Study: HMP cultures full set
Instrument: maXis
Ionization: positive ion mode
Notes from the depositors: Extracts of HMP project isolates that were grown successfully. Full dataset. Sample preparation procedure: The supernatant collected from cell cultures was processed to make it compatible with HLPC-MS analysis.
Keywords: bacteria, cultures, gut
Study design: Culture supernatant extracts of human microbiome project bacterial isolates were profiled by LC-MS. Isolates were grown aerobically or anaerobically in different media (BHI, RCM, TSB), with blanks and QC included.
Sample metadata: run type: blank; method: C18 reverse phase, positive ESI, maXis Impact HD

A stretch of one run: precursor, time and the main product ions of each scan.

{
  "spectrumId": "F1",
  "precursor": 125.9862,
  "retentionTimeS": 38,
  "Mz": [108.048, 98.067, 88.017, 85.022, 84.959, 82.071],
  "y": [82, 74, 55, 98, 1000, 133]
}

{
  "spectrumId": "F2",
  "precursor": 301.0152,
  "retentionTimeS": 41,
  "Mz": [299.139, 299.100, 278.036, 276.997, 235.834, 223.064, 222.060, 221.057, 219.060, 214.067, 212.031, 200.974, 196.950, 187.097, 186.087, 185.087, 132.073, 108.067],
  "y": [36, 38, 35, 35, 56, 97, 107, 1000, 43, 38, 35, 41, 51, 86, 365, 200, 40, 119]
}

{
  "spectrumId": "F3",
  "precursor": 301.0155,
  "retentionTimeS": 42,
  "Mz": [301.012, 267.004, 239.097, 223.056, 222.061, 221.060, 206.023, 204.047, 204.033, 186.086, 185.084, 185.042, 184.073, 165.053, 146.945, 143.017, 142.046, 108.069],
  "y": [58, 51, 47, 224, 149, 1000, 62, 66, 59, 140, 85, 41, 69, 62, 47, 41, 45, 83]
}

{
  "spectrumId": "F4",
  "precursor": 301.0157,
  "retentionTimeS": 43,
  "Mz": [301.014, 261.041, 224.057, 223.057, 223.028, 222.063, 221.059, 219.046, 188.018, 186.090, 185.081, 180.921, 175.870, 169.014, 168.034, 159.077, 108.068, 108.040],
  "y": [95, 46, 43, 327, 45, 225, 1000, 89, 71, 444, 193, 56, 59, 82, 41, 39, 136, 39]
}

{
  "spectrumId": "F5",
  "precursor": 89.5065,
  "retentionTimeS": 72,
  "Mz": [87.004, 86.007, 79.018, 77.998],
  "y": [1000, 115, 78, 323]
}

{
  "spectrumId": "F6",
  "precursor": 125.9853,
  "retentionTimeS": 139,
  "Mz": [110.029, 109.027, 107.956, 107.086, 107.054, 103.999, 103.966, 84.959, 80.046],
  "y": [87, 71, 133, 84, 104, 104, 55, 1000, 104]
}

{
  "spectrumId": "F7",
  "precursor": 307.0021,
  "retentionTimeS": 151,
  "Mz": [285.061, 252.017, 243.044, 232.042, 217.860, 215.941, 211.131, 202.098, 195.977, 184.125, 181.000, 157.013, 156.012, 137.063, 108.044],
  "y": [647, 324, 309, 324, 441, 294, 338, 412, 647, 368, 382, 632, 1000, 441, 603]
}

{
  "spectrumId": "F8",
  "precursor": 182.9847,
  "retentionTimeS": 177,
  "Mz": [159.964, 158.968, 142.963, 141.957, 140.106, 137.949, 137.099, 129.959, 127.956, 118.941, 113.963, 112.957, 106.943, 100.943, 97.970, 96.968, 87.920, 84.959],
  "y": [185, 77, 92, 1000, 96, 73, 138, 85, 108, 119, 181, 173, 73, 69, 112, 62, 88, 88]
}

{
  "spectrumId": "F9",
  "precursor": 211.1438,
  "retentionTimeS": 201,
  "Mz": [211.145, 186.932, 183.148, 160.951, 155.074, 154.079, 153.077, 149.043, 140.148, 138.121, 136.984, 114.090, 84.960, 81.071],
  "y": [1000, 113, 113, 137, 78, 113, 180, 90, 125, 66, 82, 160, 51, 105]
}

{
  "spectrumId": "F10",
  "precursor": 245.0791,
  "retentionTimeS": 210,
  "Mz": [245.077, 243.037, 228.904, 217.046, 204.151, 204.105, 204.035, 172.045, 159.010, 158.997, 134.059, 128.959, 120.080, 103.050, 98.061],
  "y": [1000, 56, 69, 82, 59, 105, 69, 85, 66, 49, 69, 92, 144, 52, 69]
}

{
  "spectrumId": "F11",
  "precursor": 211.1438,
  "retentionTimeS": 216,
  "Mz": [211.146, 198.881, 194.138, 183.158, 169.088, 168.156, 161.051, 155.975, 151.071, 149.942, 139.128, 139.089, 138.129, 98.060, 86.098],
  "y": [1000, 111, 51, 66, 69, 66, 63, 90, 72, 78, 96, 63, 78, 57, 254]
}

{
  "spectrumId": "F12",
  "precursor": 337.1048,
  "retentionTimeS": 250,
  "Mz": [337.103, 335.227, 335.030, 332.113, 331.115, 326.009, 313.107, 295.097, 292.183, 286.948, 277.182, 262.106, 257.099, 213.836, 183.026, 135.004, 99.988, 86.095],
  "y": [1000, 46, 44, 51, 69, 65, 143, 55, 51, 44, 44, 55, 57, 44, 69, 42, 46, 72]
}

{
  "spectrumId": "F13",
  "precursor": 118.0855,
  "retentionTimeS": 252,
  "Mz": [118.085, 87.522],
  "y": [1000, 125]
}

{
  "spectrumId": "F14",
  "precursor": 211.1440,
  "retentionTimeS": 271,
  "Mz": [211.146, 196.121, 193.099, 188.977, 172.015, 168.914, 167.128, 167.025, 154.072, 152.951, 138.129, 137.092, 114.085, 98.062, 95.930, 93.001, 86.096, 84.959],
  "y": [1000, 47, 55, 60, 68, 55, 107, 68, 65, 60, 60, 83, 43, 105, 65, 75, 270, 75]
}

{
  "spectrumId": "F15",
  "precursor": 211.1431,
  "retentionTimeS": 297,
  "Mz": [211.141, 185.162, 184.149, 156.160, 155.162, 137.978, 131.024, 98.058, 87.101, 86.095, 84.082],
  "y": [1000, 44, 92, 80, 168, 108, 140, 196, 144, 188, 116]
}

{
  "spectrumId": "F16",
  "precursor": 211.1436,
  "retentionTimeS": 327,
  "Mz": [211.141, 209.140, 183.145, 168.943, 153.067, 151.153, 138.135, 129.973, 127.089, 98.057, 86.100, 83.048],
  "y": [1000, 150, 131, 86, 97, 82, 127, 49, 161, 97, 90, 82]
}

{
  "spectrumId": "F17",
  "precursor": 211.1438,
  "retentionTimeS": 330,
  "Mz": [211.141, 209.033, 184.980, 183.145, 168.907, 154.075, 143.995, 120.906, 112.072, 87.094, 82.066],
  "y": [1000, 42, 42, 138, 64, 84, 80, 71, 87, 103, 113]
}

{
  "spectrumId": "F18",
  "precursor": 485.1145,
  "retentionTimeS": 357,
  "Mz": [485.113, 483.065, 470.338, 456.485, 415.030, 388.884, 362.024, 323.220, 301.065, 283.049, 277.888, 251.042, 233.128, 225.063, 223.067, 194.860, 115.959, 80.948],
  "y": [1000, 25, 20, 30, 22, 20, 20, 21, 20, 36, 23, 20, 20, 38, 24, 19, 20, 38]
}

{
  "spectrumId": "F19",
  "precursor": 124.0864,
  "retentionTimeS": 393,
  "Mz": [124.087, 83.059],
  "y": [1000, 125]
}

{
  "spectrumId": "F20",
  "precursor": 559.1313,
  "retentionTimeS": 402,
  "Mz": [559.130, 497.270, 431.018, 398.000, 372.094, 371.096, 357.068, 332.179, 302.228, 301.209, 295.200, 282.048, 281.052, 265.028, 242.848, 225.052, 190.030, 171.977],
  "y": [1000, 26, 33, 23, 29, 37, 80, 23, 24, 54, 24, 36, 23, 33, 24, 82, 25, 25]
}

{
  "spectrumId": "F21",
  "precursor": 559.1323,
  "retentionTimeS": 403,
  "Mz": [559.133, 480.305, 421.031, 373.093, 371.214, 358.041, 356.062, 333.250, 328.980, 326.906, 301.218, 301.060, 293.007, 262.132, 225.053, 223.046, 219.028, 207.039],
  "y": [1000, 49, 68, 59, 51, 49, 41, 84, 54, 43, 46, 86, 70, 49, 43, 43, 84, 49]
}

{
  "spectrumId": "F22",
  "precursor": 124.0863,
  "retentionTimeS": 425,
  "Mz": [124.088, 84.055, 83.061],
  "y": [1000, 115, 118]
}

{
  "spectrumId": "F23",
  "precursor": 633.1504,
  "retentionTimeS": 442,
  "Mz": [633.151, 448.108, 374.104, 373.099, 371.108, 357.068, 356.070, 301.059, 299.063, 282.044, 268.999, 266.997, 226.043, 225.061, 224.058, 223.053, 193.005, 126.967],
  "y": [1000, 24, 49, 39, 25, 69, 29, 25, 20, 21, 25, 21, 44, 69, 19, 22, 19, 22]
}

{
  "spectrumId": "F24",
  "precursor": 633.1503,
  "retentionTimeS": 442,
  "Mz": [633.152, 590.833, 447.123, 373.102, 372.100, 358.067, 357.071, 356.070, 355.075, 301.059, 300.087, 299.080, 287.034, 287.011, 267.001, 225.042, 223.065, 207.037],
  "y": [1000, 13, 13, 54, 24, 20, 39, 14, 49, 15, 17, 31, 14, 22, 39, 35, 15, 27]
}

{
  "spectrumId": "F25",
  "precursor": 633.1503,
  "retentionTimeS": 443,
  "Mz": [633.151, 619.377, 461.315, 447.104, 431.079, 389.273, 374.101, 373.101, 371.096, 367.712, 357.063, 343.009, 250.966, 233.126, 225.041, 224.069, 223.065, 184.890],
  "y": [1000, 24, 24, 21, 30, 23, 39, 56, 23, 22, 22, 29, 25, 20, 45, 23, 54, 22]
}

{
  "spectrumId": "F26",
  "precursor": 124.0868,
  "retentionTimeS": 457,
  "Mz": [124.086, 94.058],
  "y": [1000, 27]
}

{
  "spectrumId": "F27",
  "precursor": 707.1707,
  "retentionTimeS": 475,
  "Mz": [707.171, 564.500, 563.508, 447.117, 431.080, 373.104, 372.099, 371.106, 358.060, 355.070, 301.059, 299.056, 283.039, 281.047, 225.064, 224.063, 223.067, 209.012],
  "y": [1000, 52, 113, 35, 29, 64, 33, 33, 23, 45, 24, 20, 26, 21, 22, 41, 20, 34]
}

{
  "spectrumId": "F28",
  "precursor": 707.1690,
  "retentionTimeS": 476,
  "Mz": [707.168, 564.509, 563.503, 446.122, 445.132, 431.087, 374.100, 373.099, 367.704, 360.038, 325.265, 284.816, 226.063, 179.003, 161.065, 155.018, 153.042, 82.946],
  "y": [1000, 58, 145, 43, 29, 43, 45, 71, 30, 32, 31, 38, 32, 41, 41, 30, 30, 28]
}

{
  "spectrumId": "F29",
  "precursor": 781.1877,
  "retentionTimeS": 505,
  "Mz": [781.183, 693.986, 447.125, 446.115, 445.116, 429.095, 373.101, 371.103, 361.043, 357.072, 355.072, 300.082, 299.059, 287.003, 285.014, 281.054, 240.885, 207.038],
  "y": [1000, 65, 57, 68, 79, 83, 119, 79, 69, 82, 106, 61, 93, 58, 99, 59, 55, 93]
}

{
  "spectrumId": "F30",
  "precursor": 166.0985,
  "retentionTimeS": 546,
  "Mz": [166.100, 150.031, 149.070, 148.086, 131.045, 125.069, 124.939, 124.087, 122.086, 120.078, 108.005, 83.063, 81.068],
  "y": [1000, 90, 102, 184, 86, 159, 110, 375, 139, 82, 78, 131, 122]
}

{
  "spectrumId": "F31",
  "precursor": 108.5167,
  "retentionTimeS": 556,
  "Mz": [93.047, 81.043],
  "y": [1000, 792]
}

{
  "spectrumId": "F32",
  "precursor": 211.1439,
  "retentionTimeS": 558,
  "Mz": [211.142, 197.061, 192.037, 183.145, 170.189, 168.181, 155.103, 153.053, 152.150, 138.129, 128.081, 127.082, 119.049, 114.067, 95.085, 86.093],
  "y": [1000, 88, 98, 47, 131, 71, 47, 57, 74, 74, 101, 111, 108, 67, 77, 101]
}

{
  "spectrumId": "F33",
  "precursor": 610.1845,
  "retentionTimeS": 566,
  "Mz": [417.026, 415.029, 400.978, 383.233, 357.066, 356.070, 355.072, 299.060, 285.017, 282.052, 281.050, 267.998, 267.014, 266.983, 239.095, 221.083, 149.043, 147.064],
  "y": [118, 82, 164, 98, 132, 389, 1000, 173, 214, 86, 146, 84, 98, 91, 170, 159, 177, 91]
}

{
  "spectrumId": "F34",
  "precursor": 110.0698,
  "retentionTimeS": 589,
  "Mz": [110.069, 98.947, 98.006, 97.008, 93.997, 88.005, 83.995, 80.051],
  "y": [1000, 82, 71, 301, 112, 485, 168, 153]
}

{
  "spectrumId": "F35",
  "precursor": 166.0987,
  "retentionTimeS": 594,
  "Mz": [166.101, 150.104, 149.092, 149.070, 148.085, 138.126, 125.079, 124.110, 124.085, 122.079, 121.073, 120.079, 109.072, 83.060],
  "y": [1000, 117, 96, 192, 421, 142, 479, 92, 775, 79, 92, 458, 67, 379]
}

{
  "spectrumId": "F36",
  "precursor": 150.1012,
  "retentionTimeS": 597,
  "Mz": [150.102, 135.053, 134.072, 121.076, 111.067, 110.086, 107.070, 93.044, 92.048, 81.052, 80.948],
  "y": [1000, 74, 59, 48, 92, 102, 59, 56, 56, 69, 140]
}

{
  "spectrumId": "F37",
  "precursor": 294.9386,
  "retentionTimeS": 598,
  "Mz": [293.166, 256.205, 255.161, 254.280, 254.122, 252.258, 236.110, 226.952, 199.984, 195.964, 186.085, 165.166, 158.964, 120.080, 105.072, 90.976, 83.086, 83.018],
  "y": [105, 97, 116, 78, 85, 89, 93, 171, 81, 78, 78, 101, 946, 81, 93, 1000, 109, 101]
}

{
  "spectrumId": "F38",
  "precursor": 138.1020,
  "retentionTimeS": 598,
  "Mz": [138.101, 125.086, 120.058, 111.063, 98.098, 97.074, 83.061, 80.949, 80.048],
  "y": [1000, 49, 58, 49, 51, 82, 40, 51, 42]
}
